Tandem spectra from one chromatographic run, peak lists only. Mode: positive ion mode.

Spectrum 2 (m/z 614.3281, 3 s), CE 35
1) 168.052   0.14
2) 202.786   0.17
3) 320.719   0.13
4) 330.782   0.20
5) 335.312   0.15
6) 422.681   0.21
7) 480.994   0.17
8) 481.134   0.53
9) 481.217   0.15
10) 482.104   0.36
11) 515.364   0.17
12) 515.492   0.19
13) 516.977   0.81
14) 518.462   0.35
15) 518.962   0.14
16) 519.215   0.84
17) 520.576   0.16
18) 520.720   0.28
19) 540.607   0.17
20) 540.765   0.17
21) 559.885   0.30
22) 560.263   0.14
23) 560.327   0.56
24) 561.201   0.49
25) 562.956   1.00
26) 581.382   0.13
27) 610.566   0.35
28) 612.652   0.65

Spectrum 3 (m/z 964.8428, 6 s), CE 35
1) 258.770   0.17
2) 286.037   0.24
3) 351.294   0.16
4) 483.723   0.36
5) 501.548   0.16
6) 516.725   0.18
7) 516.976   0.66
8) 518.090   0.32
9) 518.464   0.40
10) 519.968   0.28
11) 520.102   0.22
12) 520.220   0.21
13) 538.773   0.25
14) 560.324   0.30
15) 561.198   0.51
16) 562.073   0.40
17) 562.955   0.54
18) 610.576   0.44
19) 612.650   0.45
20) 614.316   1.00
21) 677.027   0.59
22) 726.988   0.16
23) 748.649   0.34
24) 750.208   0.50
25) 839.169   0.32
26) 851.582   0.20
27) 959.678   0.62
28) 964.834   0.81

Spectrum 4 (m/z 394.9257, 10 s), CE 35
1) 134.852   0.25
2) 134.862   0.18
3) 157.080   0.35
4) 173.110   0.19
5) 194.012   0.21
6) 212.770   0.40
7) 250.974   0.21
8) 278.915   0.42
9) 351.093   0.21
10) 376.462   0.29
11) 394.923   1.00

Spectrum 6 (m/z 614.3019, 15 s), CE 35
1) 204.872   0.19
2) 235.187   0.19
3) 248.309   0.17
4) 299.223   0.19
5) 405.110   0.22
6) 477.136   0.19
7) 477.177   0.18
8) 483.729   0.36
9) 513.510   0.18
10) 516.979   0.38
11) 517.481   0.22
12) 517.721   1.00
13) 518.469   0.16
14) 519.215   0.91
15) 519.594   0.30
16) 519.745   0.20
17) 519.839   0.18
18) 520.091   0.33
19) 520.716   0.37
20) 545.509   0.18
21) 545.658   0.18
22) 560.328   0.56
23) 562.074   0.89
24) 563.837   0.43
25) 563.971   0.16
26) 610.419   0.17
27) 610.570   0.45
28) 612.650   0.57

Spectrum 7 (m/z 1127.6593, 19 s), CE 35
1) 394.930   0.55
2) 407.727   0.15
3) 501.175   0.16
4) 502.218   0.12
5) 516.240   0.19
6) 516.977   0.57
7) 517.353   0.12
8) 517.720   0.73
9) 519.216   0.26
10) 560.325   0.26
11) 562.954   0.54
12) 590.129   0.12
13) 612.649   0.50
14) 613.193   0.15
15) 614.326   1.00
16) 614.745   0.57
17) 673.222   0.49
18) 739.866   0.14
19) 744.003   0.14
20) 842.560   0.12
21) 846.079   0.34
22) 847.075   0.38
23) 921.464   0.31
24) 959.672   0.35
25) 962.251   0.74
26) 964.837   0.80
27) 967.431   0.44
28) 1124.101   0.22

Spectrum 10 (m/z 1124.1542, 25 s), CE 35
1) 394.910   0.30
2) 481.782   0.24
3) 516.971   0.61
4) 517.161   0.13
5) 518.839   0.30
6) 518.961   0.12
7) 519.212   0.65
8) 519.592   0.22
9) 519.961   0.15
10) 524.642   0.16
11) 560.331   0.27
12) 560.758   0.15
13) 561.199   0.54
14) 561.334   0.12
15) 562.076   0.25
16) 563.843   0.33
17) 610.570   0.36
18) 612.648   0.34
19) 614.321   1.00
20) 673.222   0.34
21) 676.576   0.13
22) 677.025   0.44
23) 750.214   0.54
24) 829.624   0.14
25) 846.074   0.43
26) 964.833   0.65
27) 991.982   0.18
28) 1105.772   0.12

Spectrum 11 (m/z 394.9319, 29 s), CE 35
1) 117.967   0.60
2) 121.125   0.84
3) 121.136   0.65
4) 121.147   0.75
5) 124.122   0.78
6) 124.895   0.64
7) 186.858   0.92
8) 201.209   0.86
9) 201.228   0.76
10) 207.230   0.93
11) 298.904   0.75
12) 312.146   1.00
13) 371.660   0.68
14) 371.716   0.62

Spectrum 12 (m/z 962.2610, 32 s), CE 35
1) 480.813   0.17
2) 483.725   0.46
3) 488.367   0.17
4) 496.391   0.25
5) 515.487   0.18
6) 519.028   0.18
7) 519.215   0.55
8) 535.949   0.21
9) 536.201   0.19
10) 552.394   0.17
11) 552.501   0.17
12) 553.037   0.18
13) 561.635   0.43
14) 562.957   0.46
15) 563.833   0.53
16) 599.067   0.17
17) 610.574   0.61
18) 612.655   0.55
19) 647.047   0.16
20) 647.265   0.19
21) 670.028   0.21
22) 671.969   0.35
23) 747.090   0.64
24) 748.644   0.65
25) 750.210   1.00
26) 839.175   0.41
27) 846.074   0.32
28) 847.060   0.30

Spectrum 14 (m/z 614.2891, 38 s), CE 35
1) 159.823   0.19
2) 195.853   0.26
3) 300.146   0.26
4) 363.771   0.20
5) 394.930   0.86
6) 414.231   0.22
7) 418.744   0.25
8) 425.306   0.63
9) 445.239   0.19
10) 445.421   0.19
11) 481.784   0.22
12) 482.100   0.39
13) 502.712   0.22
14) 517.719   0.78
15) 518.607   0.22
16) 518.842   0.50
17) 519.216   1.00
18) 525.510   0.26
19) 525.675   0.30
20) 543.705   0.22
21) 550.720   0.22
22) 560.323   0.55
23) 561.197   0.84
24) 562.076   0.85
25) 562.712   0.19
26) 562.954   0.24
27) 563.022   0.21
28) 612.653   0.70

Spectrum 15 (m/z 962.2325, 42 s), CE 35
1) 315.273   0.16
2) 391.763   0.17
3) 433.111   0.14
4) 433.236   0.19
5) 448.258   0.14
6) 481.779   0.27
7) 493.808   0.13
8) 514.943   0.18
9) 516.736   0.14
10) 516.973   0.62
11) 517.719   0.72
12) 518.697   0.14
13) 518.835   0.31
14) 519.593   0.32
15) 560.765   0.28
16) 561.200   0.31
17) 562.075   0.60
18) 562.955   0.76
19) 610.568   0.43
20) 614.310   1.00
21) 615.802   0.26
22) 627.428   0.18
23) 639.813   0.14
24) 673.219   0.44
25) 750.206   0.39
26) 751.791   0.26
27) 839.162   0.23
28) 846.066   0.21

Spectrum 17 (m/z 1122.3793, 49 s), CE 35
1) 460.734   0.60
2) 481.137   0.46
3) 516.974   0.66
4) 517.598   0.23
5) 517.720   0.88
6) 518.955   0.18
7) 519.215   0.95
8) 519.590   0.22
9) 524.004   0.21
10) 552.900   0.19
11) 561.199   0.41
12) 561.296   0.19
13) 561.633   0.25
14) 562.076   0.60
15) 563.838   0.48
16) 614.304   0.91
17) 616.727   0.19
18) 677.020   0.40
19) 690.707   0.20
20) 748.647   0.49
21) 839.161   0.49
22) 839.521   0.20
23) 840.151   0.32
24) 896.750   0.17
25) 957.714   0.33
26) 960.996   0.17
27) 962.246   1.00
28) 967.444   0.48

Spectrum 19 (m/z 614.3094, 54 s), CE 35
1) 261.770   0.20
2) 277.861   0.20
3) 374.802   0.17
4) 390.670   0.18
5) 394.905   0.56
6) 395.735   0.16
7) 425.198   0.20
8) 425.280   0.61
9) 438.125   0.19
10) 438.172   0.20
11) 500.759   0.21
12) 500.863   0.20
13) 501.027   0.16
14) 517.589   0.25
15) 519.041   0.20
16) 519.214   0.93
17) 519.341   0.31
18) 520.091   0.18
19) 520.335   0.33
20) 531.648   0.20
21) 552.533   0.17
22) 552.702   0.21
23) 562.075   0.61
24) 562.510   0.33
25) 562.957   1.00
26) 563.125   0.30
27) 563.838   0.65
28) 564.725   0.34

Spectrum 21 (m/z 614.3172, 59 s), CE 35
1) 286.039   0.16
2) 396.815   0.21
3) 400.451   0.14
4) 407.074   0.15
5) 460.277   0.15
6) 477.375   0.21
7) 481.139   0.39
8) 494.014   0.15
9) 494.402   0.18
10) 516.232   0.18
11) 516.453   0.16
12) 517.718   0.59
13) 518.099   0.27
14) 518.659   0.18
15) 518.839   0.55
16) 519.217   0.44
17) 538.652   0.25
18) 552.711   0.15
19) 553.105   0.15
20) 556.938   0.17
21) 557.046   0.19
22) 559.319   0.16
23) 559.451   0.24
24) 560.323   0.75
25) 562.071   0.45
26) 562.956   1.00
27) 611.252   0.16
28) 612.650   0.62

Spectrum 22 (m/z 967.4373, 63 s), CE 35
1) 338.201   0.10
2) 425.237   0.10
3) 443.330   0.10
4) 479.549   0.12
5) 481.134   0.41
6) 483.075   0.21
7) 510.185   0.11
8) 516.235   0.19
9) 516.978   0.38
10) 518.016   0.11
11) 519.211   0.37
12) 519.466   0.12
13) 520.584   0.20
14) 520.728   0.14
15) 560.327   0.31
16) 562.079   0.34
17) 562.959   0.54
18) 613.980   0.11
19) 614.312   1.00
20) 676.500   0.12
21) 677.026   0.39
22) 750.214   0.58
23) 759.397   0.13
24) 789.701   0.11
25) 839.161   0.29
26) 960.741   0.11
27) 962.245   0.58
28) 967.427   0.45

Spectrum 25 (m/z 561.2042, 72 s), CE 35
1) 146.072   0.30
2) 163.878   0.20
3) 163.906   0.23
4) 179.852   0.29
5) 230.996   0.24
6) 242.104   0.20
7) 242.111   0.23
8) 327.111   0.25
9) 327.134   0.20
10) 394.919   0.92
11) 394.993   0.23
12) 439.532   0.20
13) 440.033   0.23
14) 480.908   0.28
15) 481.298   0.20
16) 483.083   0.48
17) 483.725   0.46
18) 499.272   0.37
19) 516.978   0.85
20) 517.723   1.00
21) 520.717   0.33
22) 520.846   0.21
23) 527.974   0.21
24) 533.039   0.21
25) 538.326   0.34
26) 538.490   0.24
27) 548.267   0.28
28) 561.202   0.79

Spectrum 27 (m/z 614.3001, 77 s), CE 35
1) 161.196   0.14
2) 218.175   0.19
3) 334.002   0.16
4) 368.838   0.13
5) 401.477   0.12
6) 495.295   0.14
7) 516.979   0.68
8) 518.086   0.47
9) 519.215   1.00
10) 519.284   0.13
11) 519.347   0.16
12) 519.475   0.13
13) 519.588   0.37
14) 520.712   0.17
15) 523.641   0.13
16) 523.775   0.21
17) 537.002   0.18
18) 540.106   0.12
19) 552.910   0.18
20) 558.614   0.15
21) 561.201   0.51
22) 562.079   0.76
23) 563.834   0.40
24) 610.061   0.14
25) 610.170   0.17
26) 610.577   0.14
27) 610.822   0.18
28) 612.648   0.52

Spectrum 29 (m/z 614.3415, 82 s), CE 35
1) 204.929   0.19
2) 233.867   0.14
3) 237.015   0.14
4) 309.115   0.18
5) 344.076   0.14
6) 347.116   0.13
7) 417.240   0.20
8) 479.852   0.30
9) 481.137   0.39
10) 483.719   0.33
11) 492.893   0.16
12) 502.555   0.18
13) 516.735   0.27
14) 516.921   0.14
15) 516.978   0.77
16) 518.187   0.15
17) 519.215   1.00
18) 519.953   0.15
19) 520.097   0.15
20) 520.210   0.18
21) 520.335   0.19
22) 521.209   0.16
23) 560.327   0.66
24) 560.766   0.26
25) 561.195   0.25
26) 562.954   0.77
27) 563.836   0.38
28) 612.648   0.41

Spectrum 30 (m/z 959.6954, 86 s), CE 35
1) 402.189   0.24
2) 450.788   0.24
3) 451.082   0.19
4) 514.148   0.17
5) 516.978   0.70
6) 517.527   0.17
7) 517.601   0.28
8) 517.723   1.00
9) 518.091   0.27
10) 518.238   0.17
11) 520.439   0.18
12) 520.718   0.27
13) 560.324   0.41
14) 562.081   0.46
15) 562.521   0.25
16) 562.954   0.82
17) 563.539   0.19
18) 563.841   0.52
19) 612.649   0.61
20) 614.288   0.35
21) 614.355   0.44
22) 677.026   0.54
23) 690.664   0.19
24) 744.046   0.17
25) 750.204   0.68
26) 817.045   0.18
27) 923.429   0.17
28) 959.686   0.67

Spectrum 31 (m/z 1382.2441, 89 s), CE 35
1) 516.843   0.22
2) 516.976   0.57
3) 517.720   0.67
4) 519.216   0.60
5) 520.291   0.14
6) 520.332   0.17
7) 520.716   0.26
8) 542.868   0.17
9) 560.326   0.46
10) 562.075   0.61
11) 610.573   0.31
12) 611.968   0.14
13) 612.648   0.61
14) 614.331   1.00
15) 614.441   0.13
16) 673.217   0.51
17) 677.021   0.33
18) 750.212   0.45
19) 839.175   0.29
20) 855.830   0.14
21) 960.953   0.16
22) 964.837   0.83
23) 966.135   0.32
24) 1122.374   0.20
25) 1124.130   0.49
26) 1240.942   0.15
27) 1347.990   0.26
28) 1356.655   0.14

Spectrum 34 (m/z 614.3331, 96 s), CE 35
1) 332.300   0.15
2) 373.014   0.09
3) 444.102   0.09
4) 444.276   0.14
5) 444.470   0.09
6) 457.748   0.11
7) 476.804   0.13
8) 480.076   0.08
9) 480.175   0.10
10) 481.772   0.17
11) 481.878   0.09
12) 481.989   0.17
13) 486.396   0.09
14) 486.462   0.10
15) 498.778   0.10
16) 499.331   0.10
17) 502.536   0.15
18) 516.094   0.08
19) 516.231   0.23
20) 518.838   0.11
21) 519.215   0.76
22) 520.567   0.09
23) 520.702   0.09
24) 520.842   0.20
25) 560.326   0.38
26) 561.196   0.42
27) 562.077   0.38
28) 614.339   1.00

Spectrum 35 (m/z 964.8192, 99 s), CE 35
1) 316.667   0.12
2) 340.805   0.12
3) 395.676   0.12
4) 399.007   0.12
5) 481.136   0.36
6) 503.877   0.11
7) 517.599   0.14
8) 517.720   0.28
9) 518.463   0.26
10) 518.966   0.13
11) 519.215   0.69
12) 519.589   0.26
13) 519.962   0.25
14) 542.318   0.18
15) 562.076   0.28
16) 562.955   0.49
17) 563.837   0.28
18) 572.492   0.16
19) 610.577   0.37
20) 614.346   1.00
21) 750.212   0.43
22) 789.361   0.13
23) 790.342   0.14
24) 842.627   0.12
25) 844.779   0.18
26) 845.104   0.23
27) 846.071   0.26
28) 847.069   0.32

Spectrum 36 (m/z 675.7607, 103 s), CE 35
1) 312.754   0.25
2) 390.413   0.21
3) 404.278   0.18
4) 404.398   0.20
5) 425.308   0.45
6) 479.463   0.17
7) 481.135   0.55
8) 482.104   0.37
9) 483.725   0.42
10) 508.072   0.17
11) 516.858   0.21
12) 516.976   0.42
13) 517.720   0.99
14) 519.214   1.00
15) 519.297   0.17
16) 519.587   0.40
17) 561.202   0.74
18) 562.516   0.22
19) 562.955   0.92
20) 596.404   0.21
21) 612.646   0.51
22) 613.715   0.22
23) 614.081   0.19
24) 614.447   0.18
25) 614.741   0.58
26) 626.517   0.18
27) 673.226   0.63
28) 673.418   0.19

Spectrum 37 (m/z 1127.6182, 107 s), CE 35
1) 395.891   0.20
2) 483.072   0.24
3) 511.752   0.14
4) 515.680   0.16
5) 516.236   0.19
6) 516.976   0.44
7) 517.723   0.26
8) 518.468   0.49
9) 520.088   0.21
10) 520.717   0.23
11) 559.884   0.18
12) 560.181   0.15
13) 560.322   0.29
14) 562.077   0.63
15) 610.571   0.31
16) 614.340   1.00
17) 671.969   0.32
18) 673.228   0.24
19) 732.105   0.14
20) 747.094   0.54
21) 750.215   0.41
22) 750.992   0.17
23) 819.564   0.14
24) 962.256   0.69
25) 967.422   0.45
26) 1105.797   0.32
27) 1120.617   0.22
28) 1124.113   0.47

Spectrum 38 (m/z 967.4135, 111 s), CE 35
1) 433.209   0.24
2) 470.163   0.26
3) 479.852   0.62
4) 480.955   0.21
5) 502.670   0.38
6) 516.975   0.95
7) 517.594   0.24
8) 517.721   0.95
9) 552.292   0.29
10) 552.609   0.25
11) 552.936   0.75
12) 559.458   0.26
13) 580.831   0.26
14) 613.697   0.43
15) 614.742   1.00
16) 615.791   0.40
17) 673.224   0.72
18) 677.023   0.83
19) 690.228   0.39
20) 691.427   0.20
21) 746.940   0.20
22) 747.099   0.90
23) 749.863   0.22
24) 750.214   0.70
25) 839.180   0.44
26) 846.419   0.21
27) 846.660   0.26
28) 967.427   0.80

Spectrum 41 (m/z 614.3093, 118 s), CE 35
1) 253.979   0.20
2) 262.912   0.16
3) 292.036   0.18
4) 305.987   0.14
5) 394.923   0.22
6) 481.140   0.45
7) 481.247   0.14
8) 483.079   0.29
9) 483.718   0.38
10) 502.578   0.15
11) 516.741   0.21
12) 516.869   0.17
13) 516.975   0.62
14) 517.722   1.00
15) 518.852   0.26
16) 519.215   0.84
17) 519.589   0.19
18) 520.489   0.20
19) 520.579   0.14
20) 520.722   0.31
21) 536.947   0.16
22) 537.046   0.19
23) 542.816   0.14
24) 543.091   0.14
25) 559.887   0.29
26) 560.334   0.27
27) 561.197   0.35
28) 600.946   0.14

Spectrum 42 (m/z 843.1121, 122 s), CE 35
1) 251.197   0.17
2) 449.945   0.27
3) 450.509   0.33
4) 450.789   0.20
5) 480.177   0.19
6) 481.137   0.51
7) 481.776   0.31
8) 482.108   0.40
9) 516.975   0.45
10) 517.349   0.20
11) 517.721   0.76
12) 518.098   0.35
13) 518.465   0.44
14) 519.215   0.96
15) 519.588   0.34
16) 560.324   0.30
17) 561.199   0.42
18) 561.641   0.22
19) 562.077   0.67
20) 562.955   0.87
21) 563.837   0.46
22) 612.650   0.43
23) 614.329   1.00
24) 614.745   0.65
25) 675.253   0.25
26) 676.404   0.21
27) 676.839   0.16
28) 677.020   0.38

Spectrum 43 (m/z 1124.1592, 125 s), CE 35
1) 480.172   0.13
2) 483.081   0.20
3) 516.866   0.14
4) 516.978   0.54
5) 517.347   0.19
6) 517.721   0.62
7) 519.334   0.15
8) 519.591   0.23
9) 560.326   0.42
10) 561.202   0.48
11) 563.043   0.10
12) 614.311   1.00
13) 614.744   0.47
14) 615.795   0.26
15) 664.584   0.10
16) 664.717   0.11
17) 671.974   0.15
18) 672.101   0.12
19) 673.228   0.40
20) 737.839   0.14
21) 747.087   0.35
22) 748.647   0.41
23) 851.396   0.11
24) 892.788   0.11
25) 899.557   0.17
26) 962.245   0.40
27) 967.426   0.27
28) 1118.608   0.11

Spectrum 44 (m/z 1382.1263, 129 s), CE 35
1) 480.493   0.28
2) 516.979   0.53
3) 517.719   0.90
4) 518.463   0.53
5) 519.215   0.53
6) 520.345   0.28
7) 560.325   0.47
8) 561.194   0.59
9) 563.838   0.70
10) 610.569   0.50
11) 611.602   0.30
12) 612.654   0.52
13) 613.703   0.50
14) 615.796   0.56
15) 666.998   0.24
16) 673.220   0.42
17) 747.080   0.47
18) 750.208   0.24
19) 750.853   0.23
20) 847.073   0.67
21) 959.685   0.96
22) 960.974   0.41
23) 962.261   0.38
24) 1120.610   1.00
25) 1124.635   0.37
26) 1125.875   0.44
27) 1127.646   0.76
28) 1129.402   0.43

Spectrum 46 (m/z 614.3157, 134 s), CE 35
1) 190.797   0.13
2) 234.126   0.16
3) 244.023   0.13
4) 316.281   0.12
5) 345.837   0.20
6) 368.435   0.12
7) 383.436   0.11
8) 409.026   0.16
9) 436.170   0.13
10) 436.302   0.14
11) 441.818   0.15
12) 442.017   0.14
13) 516.975   0.57
14) 517.340   0.13
15) 517.476   0.17
16) 517.721   1.00
17) 519.217   0.99
18) 534.112   0.16
19) 560.321   0.60
20) 561.202   0.62
21) 563.834   0.37
22) 612.647   0.63

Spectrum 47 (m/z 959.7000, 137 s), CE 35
1) 350.097   0.21
2) 482.105   0.56
3) 483.722   0.51
4) 516.618   0.20
5) 516.979   1.00
6) 518.592   0.29
7) 518.837   0.41
8) 519.215   0.90
9) 519.462   0.25
10) 521.244   0.23
11) 561.197   0.49
12) 561.910   0.19
13) 563.837   0.58
14) 610.572   0.54
15) 612.646   0.97
16) 614.565   0.20
17) 614.742   0.59
18) 615.795   0.39
19) 662.708   0.23
20) 673.222   0.71
21) 675.747   0.32
22) 677.022   0.84
23) 690.806   0.19
24) 747.100   0.75
25) 844.818   0.31
26) 845.074   0.38
27) 847.068   0.43
28) 959.689   0.75

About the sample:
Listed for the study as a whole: Petroselinum crispum, blank sample
MS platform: LTQ-FT (Thermo Fisher Scientific)
Sample: tissue: root; cultivar: Paramount; organism: Petroselinum crispum; treatment: cultivation shelf grown
Title: LC-MS analysis of parsley
Accession: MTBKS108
